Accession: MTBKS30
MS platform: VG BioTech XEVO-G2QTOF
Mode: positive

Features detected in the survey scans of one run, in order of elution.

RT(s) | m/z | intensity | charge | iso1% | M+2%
4 | 114.969 | 1.4e2 | - | - | -
5 | 182.957 | 1.3e2 | - | - | -
6 | 147.929 | 1.7e2 | - | - | -
6 | 142.963 | 2.4e2 | - | - | -
6 | 161.969 | 1.8e2 | - | - | -
7 | 145.955 | 1.3e2 | - | - | -
8 | 182.964 | 1.3e2 | - | - | -
8 | 184.964 | 1.2e2 | - | - | -
9 | 156.969 | 1.6e2 | - | - | -
9 | 89.941 | 1.3e2 | - | - | -
9 | 136.953 | 2.0e2 | - | - | -
10 | 107.952 | 1.6e2 | - | - | -
12 | 118.944 | 4.0e2 | - | - | -
14 | 130.010 | 1.4e2 | - | - | -
14 | 169.975 | 1.4e2 | - | - | -
14 | 89.938 | 1.4e2 | - | - | -
14 | 97.968 | 2.3e2 | - | - | -
14 | 96.959 | 1.6e2 | - | - | -
14 | 97.970 | 1.7e2 | - | - | -
15 | 142.958 | 1.5e2 | - | - | -
15 | 117.935 | 2.8e2 | - | - | -
15 | 130.007 | 1.9e2 | - | - | -
15 | 156.969 | 1.5e2 | - | - | -
15 | 147.937 | 1.3e2 | - | - | -
15 | 149.929 | 1.3e2 | - | - | -
16 | 106.990 | 1.4e2 | - | - | -
16 | 146.939 | 1.2e2 | - | - | -
16 | 154.965 | 1.4e2 | - | - | -
18 | 184.986 | 2.8e2 | - | - | -
18 | 156.966 | 2.5e2 | - | - | -
18 | 116.948 | 1.2e2 | - | - | -
18 | 186.981 | 1.7e2 | - | - | -
18 | 143.962 | 2.6e2 | - | - | -
18 | 223.064 | 1.4e2 | - | - | -
21 | 163.935 | 2.1e2 | - | - | -
22 | 107.949 | 2.4e2 | - | - | -
22 | 106.992 | 1.8e2 | - | - | -
23 | 96.959 | 1.7e2 | - | - | -
23 | 142.961 | 2.2e2 | - | - | -
24 | 117.933 | 2.8e2 | - | - | -
